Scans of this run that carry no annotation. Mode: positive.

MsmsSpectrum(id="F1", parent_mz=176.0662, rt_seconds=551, mass=[84.994, 91.056, 97.991, 100.955, 101.004, 102.003, 103.005, 119.051, 121.030, 126.024, 131.930, 132.003, 134.984, 144.033, 146.010, 149.060, 150.063, 162.045, 173.082, 174.107, 176.069], rel=[2, 5, 4, 3, 100, 3, 6, 15, 12, 7, 7, 4, 3, 8, 6, 42, 8, 5, 10, 3, 2])

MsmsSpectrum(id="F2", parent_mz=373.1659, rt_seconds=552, mass=[177.057, 195.066, 196.069, 205.087, 206.089, 341.080, 355.161, 373.164], rel=[7, 100, 12, 30, 5, 3, 2, 82])

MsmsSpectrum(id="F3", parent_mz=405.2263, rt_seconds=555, mass=[101.060, 121.103, 134.977, 141.017, 149.098, 159.115, 173.077, 179.108, 183.027, 189.122, 199.016, 231.138, 255.101, 255.106, 271.095, 271.130, 272.135, 289.141, 290.145, 297.147, 307.117, 331.153, 339.219, 343.187, 367.086, 403.207, 403.253, 405.222], rel=[4, 10, 3, 5, 3, 4, 3, 3, 4, 3, 5, 10, 7, 8, 3, 65, 9, 66, 16, 3, 4, 8, 4, 3, 4, 4, 3, 100])

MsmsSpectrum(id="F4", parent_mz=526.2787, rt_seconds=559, mass=[101.059, 125.097, 199.013, 209.112, 241.086, 243.100, 273.142, 276.121, 277.123, 297.148, 315.159, 334.129, 337.141, 343.140, 373.146, 447.182, 449.052, 449.185, 452.350, 467.140, 491.206, 491.707, 495.143, 505.169, 523.174, 523.244, 524.178, 526.279], rel=[3, 2, 3, 3, 4, 3, 3, 51, 10, 4, 4, 2, 10, 6, 5, 4, 3, 2, 3, 2, 5, 2, 4, 3, 100, 5, 41, 99])

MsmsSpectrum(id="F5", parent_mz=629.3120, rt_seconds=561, mass=[127.073, 192.069, 210.077, 223.054, 223.077, 243.100, 255.094, 297.148, 305.058, 315.159, 315.214, 316.160, 317.121, 319.226, 329.134, 337.139, 349.234, 351.144, 356.111, 370.218, 388.137, 433.230, 437.193, 444.116, 451.244, 452.251, 490.103, 629.303], rel=[5, 10, 8, 5, 5, 3, 5, 15, 4, 100, 4, 28, 3, 4, 4, 11, 3, 4, 6, 3, 6, 5, 12, 3, 19, 8, 4, 37])

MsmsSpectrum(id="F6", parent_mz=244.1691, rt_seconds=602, mass=[71.089, 79.021, 84.960, 124.090, 162.974, 166.925, 166.931, 167.067, 168.916, 170.916, 179.001, 180.984, 181.986, 182.990, 183.079, 184.933, 186.926, 189.055, 198.992, 201.135, 206.132, 238.039, 241.088, 241.137, 241.176, 242.187, 242.286, 244.166], rel=[2, 4, 7, 5, 38, 3, 4, 2, 27, 5, 3, 21, 3, 2, 2, 3, 15, 2, 5, 3, 3, 2, 3, 4, 5, 2, 22, 100])

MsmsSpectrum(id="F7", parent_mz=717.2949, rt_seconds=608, mass=[151.076, 195.066, 196.069, 221.082, 222.085, 249.077, 250.080, 317.138, 318.143, 353.139, 381.134, 382.136, 389.160, 390.163, 417.155, 418.157, 549.212], rel=[4, 25, 3, 24, 4, 100, 14, 11, 2, 4, 9, 2, 42, 11, 12, 4, 3])

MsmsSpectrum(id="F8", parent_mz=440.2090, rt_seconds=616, mass=[95.085, 199.016, 301.071, 317.069, 379.170, 384.144, 385.147, 386.148, 437.206, 440.206], rel=[2, 6, 2, 5, 2, 100, 24, 6, 3, 26])

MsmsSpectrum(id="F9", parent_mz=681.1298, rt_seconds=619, mass=[227.037, 231.033, 243.032, 245.045, 261.043, 262.042, 333.158, 337.234, 338.238, 349.162, 351.162, 352.166, 365.193, 366.198, 367.180, 368.171, 369.172, 369.262, 370.176, 385.189, 387.183, 388.188, 401.128, 527.265, 557.277, 649.099, 650.105, 681.126], rel=[5, 21, 20, 15, 50, 6, 6, 25, 5, 5, 39, 6, 61, 12, 8, 5, 72, 27, 15, 5, 100, 14, 8, 9, 13, 23, 11, 12])

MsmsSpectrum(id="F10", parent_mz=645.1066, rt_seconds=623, mass=[326.021, 531.073, 591.098, 592.092, 613.072, 614.081, 623.116, 624.125, 645.103], rel=[1, 1, 2, 1, 1, 1, 1, 1, 100])

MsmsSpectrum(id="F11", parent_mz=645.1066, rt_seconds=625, mass=[153.088, 326.021, 329.009, 335.221, 591.100, 592.105, 613.077, 623.126, 645.103], rel=[1, 1, 1, 4, 1, 1, 2, 2, 100])

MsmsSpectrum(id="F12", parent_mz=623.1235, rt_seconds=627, mass=[151.039, 223.059, 257.044, 275.059, 287.056, 305.081, 306.082, 315.028, 329.010, 330.016, 337.098, 338.176, 339.180, 341.081, 347.018, 531.077, 532.074, 533.071, 549.079, 559.071, 560.067, 561.064, 563.105, 564.091, 591.094, 592.101, 593.091, 623.119], rel=[4, 3, 10, 9, 3, 37, 7, 3, 36, 5, 5, 9, 4, 6, 4, 20, 4, 3, 4, 18, 8, 3, 10, 3, 100, 42, 12, 45])

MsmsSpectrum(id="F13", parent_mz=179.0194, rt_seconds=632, mass=[72.939, 88.934, 90.948, 91.054, 97.967, 101.003, 102.009, 102.998, 113.962, 116.008, 119.050, 120.052, 131.972, 134.978, 137.000, 139.963, 141.937, 141.959, 143.085, 146.006, 155.974, 157.971, 159.968, 162.974, 163.038, 175.107, 176.068, 177.056], rel=[4, 5, 2, 4, 10, 100, 6, 7, 7, 4, 25, 4, 4, 3, 3, 5, 2, 37, 4, 4, 4, 3, 13, 9, 3, 3, 5, 3])

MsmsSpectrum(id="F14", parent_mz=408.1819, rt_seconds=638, mass=[352.118, 353.122, 354.125, 406.203, 408.179], rel=[100, 25, 3, 2, 13])

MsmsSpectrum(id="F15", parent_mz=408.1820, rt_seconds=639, mass=[352.119, 353.122, 354.123, 406.202, 408.180], rel=[100, 24, 3, 10, 18])

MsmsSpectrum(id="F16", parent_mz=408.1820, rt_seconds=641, mass=[350.135, 352.118, 353.120, 354.122, 406.202, 408.181], rel=[2, 100, 20, 4, 62, 22])

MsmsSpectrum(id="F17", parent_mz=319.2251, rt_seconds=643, mass=[86.095, 95.084, 98.098, 101.005, 107.082, 113.094, 135.045, 149.062, 162.977, 164.966, 180.981, 180.988, 180.996, 203.106, 223.070, 240.986, 241.158, 243.011, 257.008, 259.004, 275.082, 280.231, 291.102, 301.218, 316.192, 317.132, 317.199, 319.223], rel=[5, 4, 9, 6, 3, 4, 9, 7, 21, 3, 6, 8, 4, 4, 3, 8, 4, 3, 3, 6, 3, 3, 3, 4, 54, 3, 29, 100])

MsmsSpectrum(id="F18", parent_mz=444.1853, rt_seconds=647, mass=[109.101, 135.116, 153.126, 177.169, 199.016, 200.021, 201.014, 220.998, 222.003, 222.995, 249.181, 250.184, 267.077, 269.073, 296.091, 301.072, 321.124, 323.063, 323.127, 326.099, 352.155, 353.154, 364.156, 365.149, 382.121, 384.144, 389.191, 407.203], rel=[6, 6, 6, 3, 69, 5, 30, 100, 12, 4, 55, 5, 5, 3, 3, 3, 8, 3, 3, 6, 13, 9, 6, 5, 3, 5, 6, 5])

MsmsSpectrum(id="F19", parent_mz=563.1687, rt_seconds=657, mass=[127.076, 135.116, 136.974, 140.067, 142.941, 149.113, 152.946, 154.979, 175.988, 199.037, 223.022, 241.127, 253.082, 254.089, 271.091, 291.103, 293.080, 347.208, 401.280, 481.206, 498.499, 519.149, 519.493, 520.010, 561.249, 561.282, 561.396, 563.167], rel=[2, 1, 2, 3, 1, 1, 2, 1, 1, 2, 1, 2, 3, 3, 1, 1, 12, 2, 1, 2, 1, 2, 3, 2, 1, 1, 2, 100])

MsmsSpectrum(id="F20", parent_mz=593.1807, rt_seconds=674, mass=[109.099, 136.972, 177.114, 199.038, 201.164, 222.027, 229.048, 254.018, 254.094, 271.094, 272.103, 280.068, 283.099, 284.097, 293.081, 294.081, 295.091, 301.197, 311.092, 323.089, 324.091, 325.105, 511.332, 512.337, 517.376, 528.522, 573.287, 593.176], rel=[1, 1, 1, 1, 1, 2, 1, 2, 1, 1, 1, 1, 5, 4, 15, 2, 1, 1, 2, 14, 1, 2, 3, 1, 1, 1, 1, 100])

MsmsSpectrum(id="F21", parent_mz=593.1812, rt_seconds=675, mass=[80.949, 133.085, 189.059, 215.064, 229.048, 248.926, 253.087, 258.114, 259.061, 271.097, 283.102, 284.103, 293.081, 293.131, 294.080, 309.168, 323.090, 325.104, 428.241, 495.390, 496.408, 511.337, 512.339, 512.410, 517.366, 519.500, 573.314, 593.178], rel=[1, 1, 1, 1, 2, 1, 2, 1, 1, 1, 4, 2, 11, 1, 3, 1, 13, 4, 1, 1, 1, 2, 2, 1, 4, 1, 1, 100])

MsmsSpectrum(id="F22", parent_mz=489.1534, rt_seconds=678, mass=[213.053, 214.060, 215.068, 269.079, 283.059, 297.074, 298.080, 299.089, 457.124, 489.153], rel=[12, 100, 20, 5, 10, 9, 4, 3, 6, 47])

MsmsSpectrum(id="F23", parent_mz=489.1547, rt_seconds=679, mass=[213.053, 214.060, 215.066, 216.068, 269.075, 283.057, 297.074, 298.081, 299.091, 457.124, 489.150], rel=[11, 100, 23, 3, 3, 9, 9, 3, 5, 5, 55])

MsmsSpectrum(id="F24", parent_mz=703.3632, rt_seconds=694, mass=[321.146, 322.149, 323.152, 405.204, 406.206, 407.211], rel=[87, 21, 3, 100, 28, 6])

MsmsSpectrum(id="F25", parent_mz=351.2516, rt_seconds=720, mass=[77.006, 79.021, 95.019, 95.085, 99.062, 101.042, 103.058, 113.078, 117.071, 129.071, 131.088, 135.086, 137.003, 147.080, 273.185, 294.078, 295.085, 295.281, 313.292, 314.291, 331.301, 332.304, 337.117, 347.216, 349.179, 349.231, 349.313, 351.249], rel=[3, 2, 1, 2, 6, 5, 3, 6, 3, 1, 7, 2, 2, 2, 1, 17, 4, 9, 16, 5, 30, 5, 1, 1, 4, 2, 2, 100])

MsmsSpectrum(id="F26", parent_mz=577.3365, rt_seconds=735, mass=[91.056, 97.100, 111.075, 140.070, 173.131, 187.152, 188.158, 206.161, 233.154, 234.158, 251.163, 252.166, 269.174, 291.159, 301.144, 309.168, 310.171, 379.173, 547.094, 575.424, 577.335], rel=[1, 1, 1, 1, 1, 1, 1, 1, 1, 1, 4, 2, 1, 1, 1, 13, 2, 2, 1, 1, 100])

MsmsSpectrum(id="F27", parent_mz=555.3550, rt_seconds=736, mass=[119.086, 123.080, 131.086, 133.097, 135.082, 149.059, 149.099, 151.074, 161.134, 163.075, 163.147, 173.095, 173.134, 177.092, 177.162, 181.086, 181.159, 187.148, 191.145, 205.159, 209.153, 215.144, 223.170, 233.154, 234.156, 251.165, 252.169, 269.176], rel=[3, 3, 3, 3, 5, 7, 4, 4, 3, 10, 13, 3, 9, 3, 3, 3, 6, 18, 6, 15, 8, 6, 5, 62, 10, 100, 16, 13])

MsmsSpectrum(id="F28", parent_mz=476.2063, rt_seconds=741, mass=[82.945, 120.963, 171.957, 239.116, 285.068, 336.157, 371.112, 372.121, 373.119, 382.164, 386.134, 388.117, 390.122, 401.231, 404.142, 405.149, 412.150, 418.129, 421.142, 429.164, 430.161, 435.300, 444.176, 445.177, 461.178, 462.186, 473.321, 476.203], rel=[3, 2, 2, 2, 2, 2, 2, 4, 2, 3, 5, 6, 2, 2, 11, 6, 2, 2, 2, 7, 4, 2, 29, 9, 9, 4, 3, 100])

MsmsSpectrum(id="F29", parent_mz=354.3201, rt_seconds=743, mass=[75.025, 77.005, 85.045, 93.036, 99.063, 101.042, 111.062, 111.119, 113.024, 113.078, 117.073, 127.093, 129.078, 131.089, 133.088, 135.083, 145.106, 147.086, 149.101, 295.282, 313.292, 314.301, 331.305, 332.304, 333.303, 351.178, 351.258, 354.318], rel=[8, 7, 7, 8, 16, 11, 9, 7, 5, 27, 12, 10, 6, 12, 5, 5, 7, 10, 6, 19, 58, 12, 100, 25, 9, 8, 6, 29])

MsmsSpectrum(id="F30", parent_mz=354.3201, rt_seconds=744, mass=[75.027, 77.006, 79.024, 89.042, 95.017, 97.046, 97.116, 99.062, 101.043, 113.079, 117.073, 127.092, 129.073, 131.088, 135.085, 147.081, 295.279, 296.282, 313.292, 314.292, 331.302, 331.335, 332.306, 333.309, 351.177, 351.201, 351.243, 354.316], rel=[13, 27, 7, 9, 7, 6, 6, 18, 11, 26, 13, 7, 6, 28, 8, 10, 40, 15, 72, 16, 100, 9, 29, 10, 7, 7, 6, 32])

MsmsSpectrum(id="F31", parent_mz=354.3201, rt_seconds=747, mass=[61.013, 75.026, 79.022, 89.043, 95.013, 99.063, 101.042, 103.057, 111.061, 113.079, 117.072, 127.094, 131.088, 141.104, 145.103, 149.098, 155.125, 295.279, 296.288, 303.266, 311.275, 313.292, 314.297, 315.295, 331.304, 332.307, 349.315, 354.316], rel=[6, 12, 11, 9, 5, 21, 6, 5, 5, 26, 16, 4, 28, 3, 3, 4, 6, 35, 8, 4, 4, 64, 19, 6, 100, 20, 6, 21])

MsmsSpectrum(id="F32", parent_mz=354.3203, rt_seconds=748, mass=[61.013, 75.025, 77.006, 79.021, 89.042, 95.018, 97.108, 99.061, 101.041, 101.060, 103.054, 111.064, 113.079, 114.079, 117.071, 131.088, 141.112, 145.106, 147.083, 295.280, 296.283, 311.287, 313.293, 314.295, 331.302, 332.307, 333.305, 349.311], rel=[10, 6, 13, 11, 9, 13, 6, 23, 4, 8, 5, 5, 28, 7, 24, 12, 6, 5, 12, 22, 8, 4, 62, 13, 100, 25, 5, 5])

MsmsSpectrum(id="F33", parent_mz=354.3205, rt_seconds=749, mass=[61.010, 75.028, 77.006, 79.024, 83.087, 97.102, 99.062, 100.064, 101.043, 113.077, 117.072, 127.095, 129.072, 131.090, 135.082, 147.085, 269.211, 295.280, 296.285, 313.293, 314.293, 331.303, 332.306, 333.306, 349.317, 350.306, 351.146, 354.318], rel=[7, 7, 18, 7, 7, 8, 20, 7, 10, 16, 11, 7, 8, 12, 6, 12, 12, 31, 7, 75, 20, 100, 20, 9, 7, 7, 6, 19])

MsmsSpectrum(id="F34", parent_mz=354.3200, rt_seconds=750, mass=[61.011, 75.027, 77.006, 93.039, 97.099, 99.062, 100.063, 101.045, 103.060, 113.079, 114.078, 117.073, 131.088, 135.082, 145.105, 147.082, 173.133, 279.230, 295.282, 296.280, 297.283, 303.267, 313.293, 314.294, 331.301, 332.306, 351.190, 354.320], rel=[11, 19, 15, 5, 8, 22, 5, 7, 5, 22, 5, 23, 24, 9, 6, 10, 5, 5, 25, 8, 6, 5, 74, 21, 100, 25, 6, 37])

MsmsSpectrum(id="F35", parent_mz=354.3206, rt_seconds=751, mass=[61.012, 75.026, 77.006, 79.023, 85.100, 89.043, 95.016, 97.104, 99.062, 101.041, 113.077, 117.073, 127.092, 131.090, 135.084, 145.104, 147.086, 149.100, 245.230, 295.284, 295.323, 296.280, 313.292, 314.294, 331.302, 332.303, 333.301, 354.318], rel=[7, 13, 11, 5, 5, 5, 11, 5, 17, 13, 27, 24, 6, 23, 8, 7, 15, 8, 4, 16, 4, 5, 73, 20, 100, 26, 9, 35])

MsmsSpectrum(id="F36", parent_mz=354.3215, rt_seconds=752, mass=[61.009, 61.019, 75.027, 93.041, 95.017, 97.048, 99.063, 100.061, 101.042, 111.063, 111.115, 113.078, 117.075, 127.093, 129.074, 131.089, 145.102, 147.081, 295.283, 296.284, 313.292, 314.297, 331.302, 331.336, 332.303, 333.309, 349.310, 354.321], rel=[7, 6, 9, 6, 7, 6, 25, 7, 18, 7, 6, 30, 23, 12, 21, 33, 7, 14, 29, 5, 76, 16, 100, 6, 29, 5, 6, 21])

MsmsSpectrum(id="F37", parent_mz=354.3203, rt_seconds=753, mass=[61.009, 77.007, 79.019, 97.044, 97.101, 99.063, 101.041, 111.062, 113.077, 117.075, 127.097, 129.075, 131.089, 135.087, 145.103, 147.087, 169.150, 295.284, 296.286, 313.292, 314.294, 315.298, 331.301, 332.303, 333.302, 349.311, 350.313, 354.318], rel=[9, 7, 7, 7, 6, 27, 10, 11, 29, 30, 5, 9, 13, 5, 6, 14, 5, 33, 9, 71, 20, 5, 100, 41, 8, 10, 5, 19])

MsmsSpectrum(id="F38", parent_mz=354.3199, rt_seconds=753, mass=[61.012, 75.026, 77.006, 79.021, 85.044, 93.039, 95.016, 99.062, 101.041, 102.037, 103.059, 111.064, 113.025, 113.077, 114.080, 117.073, 127.093, 131.089, 135.080, 147.084, 295.279, 296.283, 313.289, 314.294, 331.302, 332.303, 333.303, 354.317], rel=[7, 6, 12, 9, 4, 5, 5, 14, 7, 5, 7, 5, 7, 27, 7, 26, 10, 23, 4, 5, 18, 8, 53, 17, 100, 32, 5, 31])

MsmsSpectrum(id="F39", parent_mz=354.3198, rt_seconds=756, mass=[75.026, 77.007, 79.019, 85.103, 95.015, 99.064, 101.042, 107.058, 111.061, 113.080, 114.078, 117.074, 127.096, 129.074, 131.089, 132.093, 135.083, 136.083, 145.104, 147.083, 149.098, 295.282, 313.291, 314.293, 331.302, 332.302, 349.313, 354.319], rel=[11, 11, 6, 6, 13, 31, 17, 8, 6, 32, 8, 28, 15, 14, 31, 7, 6, 5, 8, 18, 10, 33, 57, 20, 100, 23, 7, 36])

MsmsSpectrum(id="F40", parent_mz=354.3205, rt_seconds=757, mass=[75.027, 77.005, 79.024, 85.047, 89.044, 95.015, 97.049, 99.063, 101.041, 103.056, 111.117, 113.077, 115.056, 117.073, 127.091, 129.073, 131.088, 141.109, 145.103, 147.083, 295.281, 296.280, 313.293, 314.296, 331.304, 332.303, 333.302, 354.316], rel=[18, 12, 7, 9, 9, 7, 5, 24, 11, 6, 5, 32, 6, 22, 8, 6, 21, 6, 5, 8, 20, 6, 53, 18, 100, 28, 7, 22])

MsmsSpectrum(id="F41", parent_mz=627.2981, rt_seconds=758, mass=[227.071, 241.088, 255.103, 257.118, 267.137, 279.230, 295.134, 296.138, 297.149, 309.149, 313.143, 315.160, 316.166, 341.078, 493.161, 535.206, 537.220, 545.393, 549.228, 549.288, 549.298, 550.231, 551.238, 591.275, 592.280, 593.277, 609.278, 627.295], rel=[1, 1, 2, 1, 1, 1, 6, 5, 5, 3, 1, 17, 4, 2, 1, 2, 2, 1, 15, 1, 1, 7, 1, 32, 13, 3, 3, 100])

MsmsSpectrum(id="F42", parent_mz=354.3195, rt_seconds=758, mass=[61.015, 75.027, 77.007, 78.003, 79.025, 81.073, 89.042, 97.103, 99.062, 101.043, 107.050, 113.079, 117.072, 121.066, 127.093, 129.074, 131.090, 132.090, 135.084, 147.082, 295.278, 296.277, 313.292, 314.290, 331.302, 332.305, 333.299, 354.318], rel=[5, 11, 8, 5, 5, 7, 5, 8, 29, 12, 5, 33, 27, 9, 6, 13, 21, 5, 6, 8, 23, 5, 60, 10, 100, 26, 5, 22])

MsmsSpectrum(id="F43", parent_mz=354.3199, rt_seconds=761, mass=[77.006, 79.022, 85.103, 93.039, 95.018, 97.102, 99.063, 101.005, 101.042, 107.052, 113.076, 114.080, 117.073, 127.099, 129.074, 131.089, 132.090, 133.093, 145.104, 147.084, 295.281, 296.284, 313.291, 314.291, 331.302, 332.300, 333.307, 354.319], rel=[14, 7, 10, 7, 8, 8, 31, 8, 10, 7, 19, 7, 30, 11, 11, 19, 8, 9, 7, 16, 27, 8, 66, 27, 100, 16, 6, 35])

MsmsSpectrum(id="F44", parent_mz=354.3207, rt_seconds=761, mass=[61.012, 75.028, 77.006, 79.020, 89.041, 95.016, 99.063, 101.041, 113.077, 117.073, 129.075, 131.091, 141.108, 141.162, 147.087, 149.099, 189.170, 277.142, 295.279, 296.290, 313.291, 314.296, 315.295, 331.301, 332.305, 333.304, 349.307, 354.318], rel=[9, 5, 15, 4, 6, 7, 14, 7, 18, 25, 4, 19, 4, 4, 6, 5, 4, 4, 27, 10, 71, 17, 4, 100, 23, 4, 5, 23])

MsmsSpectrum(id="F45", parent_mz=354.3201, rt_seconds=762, mass=[61.011, 75.026, 77.006, 79.025, 89.042, 99.062, 101.041, 113.079, 114.079, 117.073, 118.075, 121.070, 127.094, 129.075, 131.089, 143.089, 145.104, 147.083, 177.130, 263.229, 295.281, 313.293, 314.296, 331.302, 332.307, 333.307, 351.265, 354.318], rel=[15, 11, 21, 7, 11, 31, 10, 18, 7, 17, 8, 9, 6, 7, 21, 5, 5, 15, 6, 6, 42, 78, 18, 100, 37, 10, 5, 46])

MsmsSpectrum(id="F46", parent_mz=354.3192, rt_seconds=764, mass=[61.015, 75.026, 77.005, 79.021, 85.048, 93.037, 95.016, 99.063, 101.041, 107.054, 111.063, 113.078, 114.080, 117.073, 118.075, 127.096, 129.074, 131.089, 141.112, 145.104, 147.083, 295.281, 296.281, 313.289, 314.296, 331.302, 332.308, 354.321], rel=[10, 17, 14, 6, 10, 14, 13, 26, 11, 11, 16, 45, 6, 18, 8, 13, 18, 21, 10, 8, 13, 42, 10, 69, 23, 100, 28, 32])

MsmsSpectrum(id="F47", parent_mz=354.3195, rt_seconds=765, mass=[61.011, 75.025, 77.006, 89.043, 93.037, 95.016, 97.047, 99.062, 101.042, 103.057, 113.078, 115.058, 117.074, 121.067, 127.095, 129.077, 131.088, 145.102, 147.086, 233.188, 295.281, 296.280, 313.292, 314.296, 315.288, 331.302, 332.306, 333.309], rel=[11, 10, 22, 9, 7, 9, 10, 36, 17, 6, 36, 13, 28, 7, 8, 12, 29, 6, 10, 6, 26, 9, 80, 17, 9, 100, 37, 6])

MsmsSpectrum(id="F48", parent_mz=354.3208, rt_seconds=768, mass=[61.011, 75.027, 77.005, 79.022, 85.103, 89.043, 95.015, 97.102, 99.062, 107.053, 109.109, 113.079, 114.083, 117.072, 125.135, 129.074, 131.089, 132.091, 147.104, 295.282, 296.286, 313.291, 314.298, 315.301, 331.302, 332.307, 333.301, 354.320], rel=[13, 21, 14, 8, 8, 9, 8, 10, 32, 8, 7, 31, 8, 37, 8, 15, 25, 8, 8, 30, 11, 82, 20, 8, 100, 32, 7, 21])

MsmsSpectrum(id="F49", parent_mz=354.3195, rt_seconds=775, mass=[61.011, 75.027, 77.006, 95.015, 97.048, 99.062, 101.042, 111.062, 111.119, 113.077, 117.073, 121.068, 127.095, 129.077, 131.088, 145.110, 147.086, 149.099, 273.174, 295.282, 296.281, 313.292, 314.298, 331.301, 332.303, 333.310, 349.307, 354.316], rel=[9, 15, 34, 13, 6, 35, 18, 7, 10, 25, 29, 6, 12, 7, 30, 6, 14, 9, 6, 37, 5, 57, 20, 100, 28, 8, 6, 30])

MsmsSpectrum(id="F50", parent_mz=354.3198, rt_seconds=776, mass=[61.011, 75.027, 77.006, 79.021, 95.017, 99.063, 101.042, 103.057, 111.120, 113.079, 117.072, 121.066, 127.094, 129.073, 131.088, 132.092, 145.104, 147.085, 149.105, 295.281, 296.286, 313.292, 314.294, 331.302, 332.304, 333.310, 349.315, 354.318], rel=[10, 8, 17, 6, 8, 20, 10, 4, 4, 25, 17, 4, 6, 8, 26, 5, 9, 11, 4, 20, 9, 66, 10, 100, 35, 8, 5, 22])

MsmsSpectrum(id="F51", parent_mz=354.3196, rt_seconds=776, mass=[61.011, 75.026, 77.005, 79.022, 85.104, 89.040, 93.036, 95.017, 97.047, 99.063, 101.041, 113.078, 115.058, 117.072, 129.072, 131.087, 147.084, 245.229, 295.281, 296.283, 299.163, 311.279, 313.291, 314.292, 331.303, 332.302, 333.296, 354.320], rel=[7, 9, 15, 8, 6, 7, 9, 10, 6, 27, 11, 19, 5, 22, 10, 26, 10, 5, 33, 7, 4, 5, 62, 16, 100, 28, 6, 33])

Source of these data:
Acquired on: Maxis II HD Bruker q-TOF
Preparation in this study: Natural product library plate 15 injected at 5 or 10 uL; Bruker Maxis II HD q-TOF, data-dependent MS/MS with varied filtering windows.
Sample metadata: material: NIH natural products library plate 15; method: filtering window 8 Da
Title: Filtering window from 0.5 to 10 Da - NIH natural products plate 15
